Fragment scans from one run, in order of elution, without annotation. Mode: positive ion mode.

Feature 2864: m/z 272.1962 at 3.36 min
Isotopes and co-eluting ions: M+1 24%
60.0806 155
69.0715 155
75.0301 155
83.0886 155
85.0291 999
129.0950 155
136.0639 232
137.0493 232
138.0514 232
187.1295 155

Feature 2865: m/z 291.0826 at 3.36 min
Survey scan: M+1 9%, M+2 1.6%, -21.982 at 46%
159.0326 999

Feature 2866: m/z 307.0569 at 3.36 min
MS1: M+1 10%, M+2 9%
62.0939 46
104.9961 46
127.1210 46
133.0400 46
159.0326 999
163.0399 46
167.0679 46
175.0056 382
225.0196 265
307.0611 92

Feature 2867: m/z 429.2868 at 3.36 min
59.0632 500
70.0679 500
82.9375 500
161.0416 500
175.0074 500
202.8995 999
207.2101 500
229.1726 999
229.8518 500
327.9558 999

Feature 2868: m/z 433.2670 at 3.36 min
60.0567 333
137.0542 333
144.1038 333
149.0343 333
159.0344 666
165.0649 999
166.9771 333
197.9336 333
204.8580 333
433.2628 666

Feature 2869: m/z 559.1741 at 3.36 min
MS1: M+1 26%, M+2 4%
159.0308 314
291.0802 999

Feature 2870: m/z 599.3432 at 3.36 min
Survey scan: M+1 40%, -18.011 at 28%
98.9861 49
159.0344 253
173.0349 33
233.1362 33
291.0826 999
298.3056 33
335.0950 33
339.2937 33
467.0857 49

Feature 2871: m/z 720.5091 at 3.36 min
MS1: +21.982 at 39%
114.0377 105
146.1405 105
160.0711 210
171.0679 105
184.0815 524
199.8860 105
270.3187 210
453.8889 210
569.0913 210
720.5148 999

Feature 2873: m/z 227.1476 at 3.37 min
84.0496 250
84.9966 250
102.9769 250
108.0712 250
113.0015 250
125.1071 500
135.0968 749
191.1302 500
209.1343 500
227.1474 999

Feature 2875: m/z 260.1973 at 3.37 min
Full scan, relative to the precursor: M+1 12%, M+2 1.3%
60.0817 44
85.0316 999
98.9776 32
99.0839 22
144.1054 20

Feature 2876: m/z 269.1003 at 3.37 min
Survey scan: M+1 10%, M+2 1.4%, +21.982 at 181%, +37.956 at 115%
137.0509 999

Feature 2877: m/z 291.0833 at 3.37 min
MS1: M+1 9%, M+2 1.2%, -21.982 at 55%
137.0492 464
159.0325 999

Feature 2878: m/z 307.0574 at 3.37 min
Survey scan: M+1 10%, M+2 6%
159.0325 999
175.0073 233
225.0110 62

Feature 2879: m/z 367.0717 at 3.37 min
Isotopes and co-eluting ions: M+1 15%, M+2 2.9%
98.9762 272
99.0951 91
137.0509 196
174.9980 257
176.1582 29
190.0902 43
193.0058 29
225.0216 29
235.0239 999
244.1687 43

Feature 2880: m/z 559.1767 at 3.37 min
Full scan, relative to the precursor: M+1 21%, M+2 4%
159.0325 299
291.0824 999

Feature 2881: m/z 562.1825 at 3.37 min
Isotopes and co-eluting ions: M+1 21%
159.0325 222
291.0824 999
292.0855 21

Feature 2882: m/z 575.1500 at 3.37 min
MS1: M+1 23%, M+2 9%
175.0055 49
307.0560 999

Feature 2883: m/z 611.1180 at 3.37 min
175.0073 43
221.0924 43
222.0840 64
281.0661 43
307.0536 999
311.0386 117
355.0909 107
356.0793 85
443.0852 107
479.0769 85

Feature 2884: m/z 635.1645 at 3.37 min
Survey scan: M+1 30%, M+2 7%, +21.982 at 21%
235.0196 999
247.0209 65
291.0800 65
307.0486 65
311.0386 387
367.0730 983
385.0757 97
443.0822 465
575.1384 130
635.1645 195

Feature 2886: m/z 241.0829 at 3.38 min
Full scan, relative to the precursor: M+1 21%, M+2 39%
98.9776 999
118.0693 30
119.0808 34
137.0180 24
141.0163 37
154.0460 461
165.0179 24
195.0730 24

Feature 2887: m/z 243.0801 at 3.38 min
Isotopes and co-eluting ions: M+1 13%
42.0333 81
91.0545 81
98.9790 660
118.0677 201
119.0823 121
139.0157 121
143.0075 161
154.0478 121
156.0392 999
197.0685 161

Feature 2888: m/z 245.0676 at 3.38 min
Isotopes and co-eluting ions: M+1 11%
46.0645 57
51.0103 57
58.9822 57
68.0545 57
80.0488 287
84.0032 57
102.9712 230
114.0407 172
142.0378 999
156.0444 115

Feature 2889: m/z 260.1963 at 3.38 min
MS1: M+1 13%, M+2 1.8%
60.0817 40
85.0303 999
98.9776 21

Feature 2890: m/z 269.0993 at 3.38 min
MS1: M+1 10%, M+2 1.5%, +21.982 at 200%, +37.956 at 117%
137.0509 999

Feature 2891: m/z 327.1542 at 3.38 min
42.0351 42
59.0621 678
137.0509 999

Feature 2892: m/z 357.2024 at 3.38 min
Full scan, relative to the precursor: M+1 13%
59.0621 262
72.0832 999
89.1110 673
98.9804 26
137.0509 239
256.9681 26
274.9433 26
296.9429 26

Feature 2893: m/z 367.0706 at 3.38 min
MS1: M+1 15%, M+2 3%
72.0844 62
89.1110 25
98.9762 243
99.0909 105
137.0509 180
174.9962 345
190.0921 25
193.0077 37
235.0196 999
253.0318 37

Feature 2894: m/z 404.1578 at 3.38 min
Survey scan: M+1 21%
136.0639 724
137.0476 999
175.0018 41
235.0261 68
269.0976 27

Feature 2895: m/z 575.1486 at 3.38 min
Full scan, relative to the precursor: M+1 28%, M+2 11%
175.0092 35
307.0560 999

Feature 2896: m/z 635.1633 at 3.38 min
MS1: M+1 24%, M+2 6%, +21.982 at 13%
175.0055 54
235.0196 887
307.0536 999
311.0436 267
367.0650 609
379.0762 90
385.0757 54
443.0970 418
461.0940 72
635.1539 145

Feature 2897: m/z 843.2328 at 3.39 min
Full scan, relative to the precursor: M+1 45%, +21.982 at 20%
235.0239 95
311.0386 119
367.0677 221
439.0976 71
443.0911 253
575.1519 162
709.1895 316
709.6835 95
711.1856 157
843.2268 999

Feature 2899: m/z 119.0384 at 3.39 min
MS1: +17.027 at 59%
41.0416 250
43.0554 250
59.0525 500
61.0124 250
65.0147 999
67.0313 500
70.9306 250
75.0193 250
92.0295 500
119.0350 500

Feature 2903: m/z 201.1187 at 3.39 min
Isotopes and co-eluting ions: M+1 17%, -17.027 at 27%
54.9876 85
56.0525 85
56.9664 85
58.9974 171
71.9522 171
85.0318 171
97.0785 426
98.9764 999
99.9800 256
111.0087 171

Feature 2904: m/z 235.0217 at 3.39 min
71.9545 132
94.0561 132
98.9792 999
112.0506 132
124.0611 132
136.0789 132
156.0763 265
160.0927 132
174.9965 397
192.1636 265

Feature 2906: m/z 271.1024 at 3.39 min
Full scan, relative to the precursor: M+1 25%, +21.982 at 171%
119.0366 22
137.0495 999
138.0516 305
139.0541 299

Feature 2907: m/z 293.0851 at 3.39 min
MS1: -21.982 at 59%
97.0301 77
113.9404 77
137.0495 444
138.0516 232
139.0558 232
144.9589 77
149.0380 77
159.0328 999
160.0375 511
161.0365 452

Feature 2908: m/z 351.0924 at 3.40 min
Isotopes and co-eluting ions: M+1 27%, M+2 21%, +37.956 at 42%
40.9615 70
159.0328 282
160.0375 141
175.0597 141
177.0344 70
187.0260 70
203.1822 70
219.0393 999
237.0605 70
297.2196 70

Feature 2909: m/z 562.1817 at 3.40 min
97.9292 98
137.0479 294
159.0346 294
160.0393 392
161.0329 196
219.0414 294
291.0806 649
292.0837 999
293.0837 756
294.0903 392

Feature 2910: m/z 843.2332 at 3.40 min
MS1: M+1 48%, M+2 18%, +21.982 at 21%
293.0909 86
311.0467 129
439.0984 86
443.0861 562
575.1395 489
575.6485 86
643.1600 129
709.1758 999
709.6812 308
711.1870 423

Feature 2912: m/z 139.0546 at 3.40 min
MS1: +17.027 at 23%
43.0305 149
56.9685 999
70.0762 149
79.0574 149
82.0441 149
84.0510 149
93.0461 149
121.0429 298
122.0313 298
139.0574 446

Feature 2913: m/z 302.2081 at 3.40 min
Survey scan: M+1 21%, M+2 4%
56.9674 46
62.0675 46
71.0857 46
81.0720 69
84.0806 69
86.1030 46
95.0879 46
98.9778 69
102.0947 999
123.1205 331

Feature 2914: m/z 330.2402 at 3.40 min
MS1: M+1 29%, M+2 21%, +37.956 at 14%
60.0567 126
85.0318 999
91.0613 126
98.9862 126
102.0933 252
107.0831 126
109.1068 126
137.0577 126
144.1023 126
330.2407 349

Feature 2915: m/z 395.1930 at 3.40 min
85.0771 90
110.0734 49
127.1006 999

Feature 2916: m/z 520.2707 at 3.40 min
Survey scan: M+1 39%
76.9302 41
85.0823 41
89.0621 41
110.0719 41
127.1037 550
133.0888 41
137.0495 83
139.9870 41
177.1242 41
252.1768 999

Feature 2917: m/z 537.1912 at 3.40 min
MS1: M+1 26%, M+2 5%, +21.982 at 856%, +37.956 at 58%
137.0511 999
269.1005 26

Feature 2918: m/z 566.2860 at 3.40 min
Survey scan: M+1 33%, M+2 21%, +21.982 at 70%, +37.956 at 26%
71.0857 26
120.0846 119
137.0528 999
165.1103 76
246.1562 39
269.1005 39
276.1382 100
376.2038 52
393.2354 52
465.0506 39

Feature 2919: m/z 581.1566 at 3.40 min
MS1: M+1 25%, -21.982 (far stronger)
137.0495 358
181.0208 94
237.1362 47
246.1386 47
246.9220 47
276.1359 47
313.0625 999
318.0054 47
321.1256 47
330.1972 47

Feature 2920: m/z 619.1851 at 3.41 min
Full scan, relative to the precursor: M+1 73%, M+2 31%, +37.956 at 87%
219.0434 999
231.0426 132
261.0534 132
291.0806 199
295.0696 199
313.0700 132
329.0567 132
351.0907 265
427.1189 331
559.1618 199

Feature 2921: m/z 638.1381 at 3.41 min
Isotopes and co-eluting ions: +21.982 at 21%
124.1080 86
237.0172 172
237.9940 430
311.0442 172
370.0524 172
374.0480 258
443.0979 258
465.0839 172
506.0931 999
597.1320 172

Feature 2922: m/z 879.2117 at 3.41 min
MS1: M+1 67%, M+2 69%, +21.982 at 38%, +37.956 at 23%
96.9872 52
237.9832 52
267.8754 52
287.9385 52
311.0392 52
370.0416 52
374.0372 52
443.0861 105
611.1249 999
843.2610 353

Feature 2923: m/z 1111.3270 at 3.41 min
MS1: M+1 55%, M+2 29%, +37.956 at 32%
261.0488 38
346.2831 38
363.6595 38
404.1144 38
414.9271 38
506.0331 38
611.1111 211
843.2325 999
843.7305 76
1111.3240 76

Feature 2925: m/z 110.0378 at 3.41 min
43.0056 428
43.9928 428
45.9892 428
46.9279 428
52.9547 428
55.0313 999
56.0504 428
66.0339 999
83.0643 500
93.0488 500

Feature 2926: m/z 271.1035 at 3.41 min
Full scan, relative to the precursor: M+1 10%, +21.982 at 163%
119.0380 23
137.0494 999
138.0515 390
139.0556 333

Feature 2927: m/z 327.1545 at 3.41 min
42.0352 92
59.0621 999
137.0477 51

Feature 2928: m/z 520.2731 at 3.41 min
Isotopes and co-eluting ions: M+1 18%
59.0621 537
61.0903 44
133.0887 87
137.0494 175
145.8604 44
200.2320 44
233.8493 44
252.1811 999
254.3035 44
263.0164 44

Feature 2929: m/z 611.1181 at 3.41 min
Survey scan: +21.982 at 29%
210.9779 490
221.0885 490
246.1538 327
247.0211 327
252.1766 653
311.0538 490
355.0807 490
356.0744 653
443.0946 999
479.0743 816

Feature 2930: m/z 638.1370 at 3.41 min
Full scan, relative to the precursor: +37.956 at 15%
237.9960 766
307.0465 460
311.0538 306
333.0223 306
370.0575 613
374.0369 460
443.1064 460
465.0744 460
506.0959 766
638.1439 999

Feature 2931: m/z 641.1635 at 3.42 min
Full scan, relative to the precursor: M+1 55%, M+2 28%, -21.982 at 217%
106.0544 999
159.0292 500
237.9981 500
263.1783 500
291.0995 500
308.2346 500
345.3629 500
367.6687 500
397.8581 500
441.1118 500

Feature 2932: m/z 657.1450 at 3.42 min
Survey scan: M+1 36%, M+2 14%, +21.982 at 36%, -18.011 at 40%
159.0309 176
225.0829 176
257.0135 176
291.0899 527
333.0249 527
389.0521 527
465.0714 878
525.1016 351
597.1143 999
657.1526 878

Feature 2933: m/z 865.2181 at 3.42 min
51.9025 68
123.0331 68
175.9700 68
177.2251 68
259.8307 137
291.0899 137
465.0865 137
597.1314 342
733.1624 137
865.2106 999

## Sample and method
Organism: Homo sapiens
Mass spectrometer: ABI Sciex 6600 TripleTOF
This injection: strain: MCF-7; material: breast cancer cells; genotype: YEATS9 knockdown; chromatography: Reversed phase; ACQUITY UPLC BEH Amide (100 x 2.1mm,1.7um); sample source: MCF-7 cell
Data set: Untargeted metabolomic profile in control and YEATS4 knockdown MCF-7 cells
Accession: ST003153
